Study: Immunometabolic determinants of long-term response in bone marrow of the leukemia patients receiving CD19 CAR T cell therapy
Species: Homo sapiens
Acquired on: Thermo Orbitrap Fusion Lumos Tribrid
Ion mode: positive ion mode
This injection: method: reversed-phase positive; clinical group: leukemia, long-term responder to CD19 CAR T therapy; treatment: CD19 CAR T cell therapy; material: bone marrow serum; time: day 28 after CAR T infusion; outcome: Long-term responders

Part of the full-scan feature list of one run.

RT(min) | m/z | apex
11.04 | 132.531 | 7.4e5
11.04 | 177.127 | 7.0e5
11.04 | 446.311 | 6.5e5
11.04 | 532.311 | 6.4e5
11.04 | 513.267 | 6.3e5
11.04 | 509.235 | 5.8e5
11.04 | 425.252 | 5.8e5
11.04 | 142.984 | 5.5e5
11.05 | 431.352 | 3.3e6
11.05 | 850.592 | 1.2e6
11.05 | 509.381 | 1.2e6
11.05 | 629.503 | 1.0e6
11.05 | 841.576 | 7.4e5
11.05 | 165.091 | 6.8e5
11.05 | 575.467 | 6.7e5
11.05 | 400.269 | 6.6e5
11.05 | 125.060 | 6.5e5
11.05 | 427.194 | 5.7e5
11.06 | 143.981 | 1.7e6
11.06 | 536.133 | 1.2e6
11.06 | 859.591 | 6.1e5
11.06 | 365.157 | 6.0e5
11.07 | 584.473 | 3.2e6
11.07 | 178.286 | 2.3e6
11.07 | 514.241 | 2.2e6
11.07 | 535.251 | 9.5e5
11.07 | 256.145 | 8.7e5
11.07 | 511.251 | 8.1e5
11.07 | 487.340 | 7.3e5
11.07 | 256.643 | 7.1e5
11.07 | 421.220 | 5.7e5
11.08 | 540.447 | 2.4e6
11.08 | 691.527 | 1.7e6
11.08 | 372.751 | 1.4e6
11.08 | 409.219 | 1.1e6
11.08 | 461.361 | 1.0e6
11.08 | 453.334 | 9.6e5
11.08 | 525.303 | 7.7e5
11.08 | 467.373 | 7.3e5
11.08 | 541.387 | 6.9e5
11.08 | 586.393 | 6.5e5
11.08 | 451.230 | 5.9e5
11.08 | 568.479 | 5.4e5
11.09 | 718.480 | 3.5e6
11.09 | 683.543 | 3.0e6
11.09 | 174.957 | 2.3e6
11.09 | 455.788 | 1.9e6
11.09 | 689.521 | 1.8e6
11.09 | 581.383 | 1.7e6
11.09 | 285.909 | 1.6e6
11.09 | 717.482 | 1.1e6
11.09 | 428.230 | 1.1e6
11.09 | 176.953 | 8.4e5
11.09 | 123.117 | 7.7e5
11.09 | 442.772 | 6.8e5
11.09 | 534.134 | 6.8e5
11.09 | 425.178 | 6.5e5
11.10 | 456.287 | 4.2e6
11.10 | 239.237 | 3.3e6
11.10 | 480.249 | 3.1e6
11.10 | 429.229 | 3.0e6
11.10 | 190.001 | 3.0e6
11.10 | 380.257 | 2.2e6
11.10 | 177.952 | 2.1e6
11.10 | 255.645 | 1.8e6
11.10 | 479.251 | 1.6e6
11.10 | 191.996 | 1.5e6
11.10 | 504.264 | 1.5e6
11.10 | 379.757 | 1.5e6
11.10 | 522.597 | 1.4e6
11.10 | 214.619 | 1.3e6
11.10 | 140.991 | 1.3e6
11.10 | 595.350 | 1.2e6
11.10 | 573.386 | 1.1e6
11.10 | 224.123 | 1.0e6
11.10 | 594.390 | 8.4e5
11.10 | 524.452 | 7.8e5
11.10 | 480.426 | 6.7e5
11.10 | 473.363 | 6.4e5
11.10 | 403.357 | 6.1e5
11.10 | 851.599 | 5.7e5
11.10 | 223.989 | 5.2e5
11.11 | 282.279 | 3.4e6
11.11 | 457.350 | 1.1e6
11.11 | 141.989 | 7.4e5
11.11 | 535.134 | 6.7e5
11.12 | 535.397 | 1.9e6
11.12 | 493.389 | 7.4e5
11.12 | 811.603 | 7.3e5
11.12 | 399.199 | 5.8e5
11.12 | 821.555 | 5.6e5
11.13 | 131.533 | 1.4e6
11.13 | 754.124 | 8.1e5
11.14 | 496.421 | 2.8e6
11.14 | 748.521 | 7.6e5
11.14 | 291.253 | 6.4e5
11.15 | 112.519 | 1.3e6
11.15 | 503.267 | 1.3e6
11.15 | 447.347 | 1.3e6
11.15 | 716.552 | 1.2e6
11.15 | 354.337 | 1.1e6
11.15 | 484.436 | 1.0e6
11.15 | 501.394 | 8.5e5
11.15 | 292.888 | 8.5e5
11.15 | 101.011 | 8.5e5
11.15 | 386.254 | 8.4e5
11.15 | 546.328 | 8.1e5
11.15 | 456.405 | 7.8e5
11.15 | 482.405 | 7.6e5
11.15 | 756.726 | 7.4e5
11.16 | 452.395 | 2.6e6
11.16 | 672.526 | 2.2e6
11.16 | 408.368 | 1.8e6
11.16 | 765.531 | 1.1e6
11.16 | 756.927 | 9.8e5
11.16 | 721.501 | 9.4e5
11.16 | 439.379 | 8.5e5
11.16 | 773.549 | 8.4e5
11.16 | 786.146 | 8.2e5
11.16 | 591.461 | 7.0e5
11.16 | 406.280 | 6.1e5
11.16 | 627.295 | 5.4e5
11.16 | 436.400 | 1.0e6
11.16 | 777.139 | 8.7e5
11.16 | 704.489 | 7.5e5
11.16 | 745.516 | 7.2e5
11.16 | 239.149 | 6.8e5
11.16 | 469.296 | 6.4e5
11.16 | 145.986 | 5.5e5
11.17 | 178.288 | 3.1e6
11.17 | 582.207 | 2.9e6
11.17 | 223.064 | 2.6e6
11.17 | 628.499 | 2.5e6
11.17 | 537.149 | 1.8e6
11.17 | 248.059 | 1.7e6
11.17 | 584.206 | 9.4e5
11.17 | 394.353 | 7.7e5
11.17 | 794.753 | 6.3e5
11.17 | 441.210 | 6.1e5
11.17 | 339.142 | 6.0e5
11.17 | 486.307 | 5.8e5
11.17 | 376.197 | 5.2e5
11.18 | 385.260 | 3.9e6
11.18 | 227.627 | 3.2e6
11.18 | 265.253 | 2.6e6
11.18 | 413.219 | 1.4e6
11.18 | 379.282 | 1.4e6
11.18 | 396.199 | 1.4e6
11.18 | 414.218 | 1.3e6
11.18 | 613.444 | 1.3e6
11.18 | 339.289 | 1.2e6
11.18 | 563.147 | 9.1e5
11.18 | 364.342 | 8.2e5
11.18 | 689.485 | 6.8e5
11.18 | 497.272 | 5.3e5
11.19 | 338.157 | 2.9e6
11.19 | 491.371 | 2.7e6
11.19 | 537.414 | 1.2e6
11.19 | 562.148 | 1.2e6
11.19 | 112.519 | 1.0e6
11.19 | 228.625 | 9.3e5
11.19 | 585.476 | 9.0e5
11.19 | 727.708 | 7.4e5
11.19 | 238.144 | 5.9e5
11.20 | 727.508 | 1.6e6
11.20 | 253.105 | 1.1e6
11.20 | 758.370 | 8.6e5
11.20 | 147.080 | 7.7e5
11.20 | 102.509 | 7.7e5
11.20 | 209.013 | 5.6e5
11.20 | 125.096 | 5.3e5
11.20 | 142.987 | 5.2e5
11.21 | 540.447 | 2.3e6
11.21 | 739.117 | 1.1e6
11.21 | 762.530 | 9.3e5
11.21 | 822.562 | 6.0e5
11.22 | 535.252 | 1.3e6
11.22 | 503.267 | 8.3e5
11.22 | 803.556 | 7.3e5
11.22 | 747.921 | 6.8e5
11.22 | 405.373 | 6.7e5
11.22 | 831.574 | 5.7e5
11.23 | 503.410 | 3.1e6
11.23 | 178.288 | 2.8e6
11.23 | 539.430 | 2.3e6
11.23 | 596.349 | 2.2e6
11.23 | 595.350 | 2.0e6
11.23 | 556.457 | 1.3e6
11.23 | 736.513 | 1.1e6
11.23 | 391.357 | 9.4e5
11.23 | 165.113 | 8.4e5
11.23 | 739.316 | 7.2e5
11.23 | 283.154 | 6.7e5
11.23 | 121.966 | 6.7e5
11.23 | 293.886 | 6.1e5
11.23 | 352.306 | 6.0e5
11.24 | 520.312 | 1.0e6
11.24 | 185.989 | 8.5e5
11.24 | 195.138 | 8.2e5
11.24 | 191.143 | 7.8e5
